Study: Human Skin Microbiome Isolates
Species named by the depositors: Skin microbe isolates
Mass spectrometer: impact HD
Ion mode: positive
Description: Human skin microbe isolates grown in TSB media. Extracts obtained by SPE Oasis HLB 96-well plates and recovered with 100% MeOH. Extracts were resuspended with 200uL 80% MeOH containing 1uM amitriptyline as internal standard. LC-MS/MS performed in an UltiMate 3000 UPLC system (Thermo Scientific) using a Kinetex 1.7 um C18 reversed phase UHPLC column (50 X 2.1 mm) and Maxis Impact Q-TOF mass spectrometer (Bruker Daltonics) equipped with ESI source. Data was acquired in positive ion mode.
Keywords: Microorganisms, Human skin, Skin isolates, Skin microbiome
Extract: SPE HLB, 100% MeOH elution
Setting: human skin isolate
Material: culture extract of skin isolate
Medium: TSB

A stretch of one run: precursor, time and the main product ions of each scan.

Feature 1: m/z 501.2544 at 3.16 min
mz,intensity
70.0263,22
120.0505,8
133.0325,8
136.0475,13
155.0561,22
183.1269,21
213.0673,24
217.1144,8
229.1365,28
230.0954,100
231.0982,12
233.1109,11
245.1112,9
252.1179,11
261.1083,13
301.1792,7
337.2128,26
365.2094,13

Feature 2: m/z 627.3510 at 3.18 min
mz,intensity
70.0265,7
127.0576,5
155.0560,25
183.1269,6
217.1145,22
229.1368,98
230.1400,14
245.1118,17
252.1183,6
270.1308,6
286.1628,43
287.1658,7
337.2134,8
365.2089,4
383.2210,100
384.2239,24
530.2955,10
627.3506,28

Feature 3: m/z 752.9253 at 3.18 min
mz,intensity
215.1198,100
216.1231,13
226.1005,18
229.1362,11
316.1744,15
340.1518,32
344.1719,22
425.2448,11
453.2407,31
454.2423,9
540.2779,9
588.3033,12
635.3522,16
636.3412,14
638.3520,25
639.3550,9
653.3625,41
654.3642,17

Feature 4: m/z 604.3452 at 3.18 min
mz,intensity
110.0398,16
116.0398,13
138.0382,10
164.0209,13
166.0368,100
183.1267,62
211.1245,60
229.1362,32
249.1183,19
251.1343,24
261.1187,21
277.1153,16
279.1313,61
280.1339,11
326.1962,25
346.1770,9
376.1892,22
489.2779,16

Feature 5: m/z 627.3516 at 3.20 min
mz,intensity
70.0265,8
155.0562,27
183.1270,9
217.1147,22
229.1367,100
230.1399,16
245.1117,18
252.1181,6
263.1240,8
286.1626,40
326.1963,10
327.1991,9
337.2134,9
360.1821,10
383.2209,83
384.2234,19
530.2953,8
627.3498,21

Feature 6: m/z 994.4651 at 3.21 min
mz,intensity
233.1109,29
261.1082,75
279.1199,11
358.1264,14
359.1109,21
376.1785,100
377.1817,22
489.2669,22
505.2019,20
506.1868,28
591.2782,19
601.2640,14
618.2883,31
619.2747,55
620.2772,17
799.4412,18
879.3986,18
994.4620,27

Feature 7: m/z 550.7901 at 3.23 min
mz,intensity
70.0265,10
133.0326,7
136.0478,20
155.0560,13
183.1270,15
213.0676,14
217.1143,14
230.0956,100
231.0985,13
235.1265,17
245.1118,11
252.1185,12
263.1237,10
337.2132,36
338.2162,9
365.2094,25
366.2123,7
399.1955,8

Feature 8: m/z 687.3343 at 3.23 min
mz,intensity
70.0264,7
167.0576,7
183.1269,5
189.0650,4
212.0833,19
217.0627,20
229.1368,100
230.1400,15
288.1057,8
309.1342,6
343.1872,5
440.2448,23
441.2476,6
516.2070,4
534.2177,15
535.2223,4
647.3051,6
685.3687,22

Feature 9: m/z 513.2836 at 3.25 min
mz,intensity
70.0264,11
72.0425,6
120.0507,12
171.1254,31
195.0919,7
199.1230,9
217.1143,13
227.0845,8
245.0973,100
246.1009,14
342.1711,28
343.1744,7
358.2032,9
427.2646,14
455.2602,31
456.2633,10
472.2875,15
486.2671,7

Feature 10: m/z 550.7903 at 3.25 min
mz,intensity
70.0264,12
133.0324,6
136.0477,22
155.0559,16
183.1268,17
213.0676,16
217.1144,15
230.0955,100
231.0985,13
235.1263,18
245.1117,12
252.1180,12
263.1232,10
337.2130,37
338.2158,9
365.2090,27
366.2127,6
399.1954,8

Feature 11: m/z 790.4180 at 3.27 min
mz,intensity
120.0506,9
136.0479,7
155.0561,12
217.1145,7
229.1368,61
230.1398,7
233.1109,16
245.1117,8
261.1081,21
286.1625,28
383.2211,100
384.2241,22
390.1740,5
408.1853,10
530.2954,16
562.2649,6
627.3509,6
790.4174,86

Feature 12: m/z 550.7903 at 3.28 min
mz,intensity
70.0264,20
136.0475,33
155.0558,21
183.1265,28
213.0672,17
213.1037,14
217.1141,22
229.1360,13
230.0953,100
231.0802,44
235.1264,24
245.1095,20
252.1182,17
263.1232,15
337.2131,52
338.2162,11
365.2090,36
399.1958,12

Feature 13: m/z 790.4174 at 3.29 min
mz,intensity
120.0507,10
136.0479,8
155.0562,12
217.1146,7
229.1369,61
230.1401,8
233.1109,17
245.1117,8
261.1082,21
286.1628,29
383.2212,100
384.2242,22
408.1848,10
505.2417,6
530.2955,16
562.2647,6
627.3506,6
790.4176,85

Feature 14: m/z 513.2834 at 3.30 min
mz,intensity
70.0263,65
120.0505,39
169.1095,55
197.1071,58
199.0870,82
217.1142,57
227.0843,100
229.0996,41
229.1367,38
245.1030,96
342.1712,81
344.1715,97
358.2039,35
427.2646,43
441.2445,38
455.2606,87
472.2877,41
486.2672,31

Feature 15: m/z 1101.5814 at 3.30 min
mz,intensity
230.0957,12
245.1107,15
263.1235,11
337.2131,36
360.1826,12
365.2100,62
366.2129,13
594.3244,71
595.3113,100
596.3133,28
609.3405,20
827.4340,12
828.4358,13
838.4510,25
839.4394,36
840.4417,15
871.4772,22
1101.5759,95

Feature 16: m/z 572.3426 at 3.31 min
mz,intensity
70.0265,33
110.0394,26
116.0397,48
120.0506,24
126.0257,15
169.1093,48
183.1270,22
187.0859,78
197.1072,41
211.1242,14
215.0832,14
217.1145,44
229.1361,22
245.1110,42
279.1561,18
376.2145,32
473.2713,100
474.2747,34

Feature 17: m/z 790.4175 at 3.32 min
mz,intensity
120.0506,10
136.0477,9
155.0562,14
217.1146,8
229.1368,67
230.1401,9
233.1110,18
245.1116,10
261.1080,23
286.1627,31
337.2125,6
383.2211,100
384.2239,23
408.1856,10
530.2956,15
562.2648,6
627.3506,6
790.4175,76

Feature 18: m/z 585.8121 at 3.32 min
mz,intensity
70.0265,14
116.0399,8
142.0953,37
155.0553,12
183.1266,19
211.1251,10
213.0675,17
217.1142,13
229.1362,18
230.0955,100
231.0982,15
245.1111,14
305.1730,16
333.1699,24
337.2128,29
365.2096,18
399.1956,16
577.3008,9

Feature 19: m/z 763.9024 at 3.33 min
mz,intensity
147.0500,13
217.1138,5
227.0842,5
244.1124,100
245.1143,17
263.1236,5
326.1965,4
337.2130,8
360.1826,4
365.2097,10
609.3394,6
656.3267,15
657.3275,6

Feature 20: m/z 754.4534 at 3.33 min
mz,intensity
70.0265,4
169.1093,10
183.1266,6
197.1075,25
215.1192,4
229.1365,15
244.1121,6
263.1241,25
296.1841,36
297.1865,6
326.1965,4
360.1826,100
361.1857,24
367.2617,6
395.2580,13
459.2554,4
492.3143,4
754.4620,61

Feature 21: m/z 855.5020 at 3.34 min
mz,intensity
197.1077,9
211.1248,7
215.1195,15
229.1369,17
244.1126,12
263.1241,18
296.1837,7
298.1633,18
326.1967,17
360.1826,100
361.1854,21
383.2215,14
397.2375,32
398.2405,7
468.3144,7
496.3089,31
497.3115,8
855.5011,14

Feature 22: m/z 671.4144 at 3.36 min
mz,intensity
120.0506,7
126.0256,5
171.1255,4
195.0916,5
199.1233,4
217.1144,11
245.1118,14
279.1564,11
342.1710,6
360.1826,10
376.2150,27
377.2183,6
473.2719,100
474.2747,40
475.2774,6

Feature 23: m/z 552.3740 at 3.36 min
mz,intensity
70.0265,9
86.0608,6
183.1268,40
184.1301,5
211.1245,50
212.1273,8
229.1364,100
230.1395,16
306.2050,4
324.2169,10
342.2281,5
552.3735,9

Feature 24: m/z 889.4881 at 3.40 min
mz,intensity
217.1145,9
229.1369,28
245.1119,10
263.1239,9
286.1630,12
360.1830,8
383.2213,100
384.2244,21
399.1960,6
530.2960,5
627.3511,36
628.3539,13
889.4879,22

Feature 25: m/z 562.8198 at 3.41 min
mz,intensity
70.0266,24
120.0507,21
171.1256,83
199.0870,62
199.1232,31
217.1141,21
227.0845,83
229.1000,31
245.1101,37
326.1608,24
342.1716,57
344.1717,100
345.1749,21
427.2648,27
455.2603,78
456.2637,24
472.2880,40
555.3285,23

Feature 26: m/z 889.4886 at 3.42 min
mz,intensity
217.1145,10
229.1368,30
245.1117,11
263.1238,9
286.1628,12
360.1826,8
383.2210,100
384.2242,21
399.1958,6
530.2953,5
627.3508,34
628.3537,13
889.4869,20

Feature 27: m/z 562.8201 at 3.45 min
mz,intensity
70.0267,34
120.0508,22
171.1254,80
183.1271,23
199.0870,53
199.1236,30
211.1241,25
217.1144,25
227.0843,83
229.1002,33
229.1366,48
244.1124,55
245.1108,46
342.1703,47
344.1714,100
427.2627,22
455.2607,64
472.2866,27

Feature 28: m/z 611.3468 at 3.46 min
mz,intensity
70.0264,8
86.0608,5
116.0399,6
169.1096,9
197.1077,16
201.1026,9
229.1368,7
245.0967,100
246.0997,12
296.1842,21
342.1714,13
355.1530,5
395.2577,10
427.2642,5
455.2607,12
492.3142,6
583.3226,21
584.3264,8

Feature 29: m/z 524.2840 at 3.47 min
mz,intensity
70.0266,15
130.0363,26
155.0345,27
169.0521,73
181.0745,49
197.0498,12
215.1196,82
216.1229,13
225.1201,59
226.1260,17
266.1140,35
282.1461,83
283.1494,18
310.1431,100
311.1462,22
395.2215,47
396.2241,13
411.1962,37

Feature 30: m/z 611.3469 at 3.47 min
mz,intensity
70.0265,11
86.0611,7
116.0398,13
169.1091,10
197.1079,19
201.1027,11
229.1366,10
245.0966,100
246.0993,14
259.1396,8
296.1840,22
342.1716,14
395.2577,11
427.2646,6
455.2612,14
492.3136,7
583.3237,21
584.3260,8
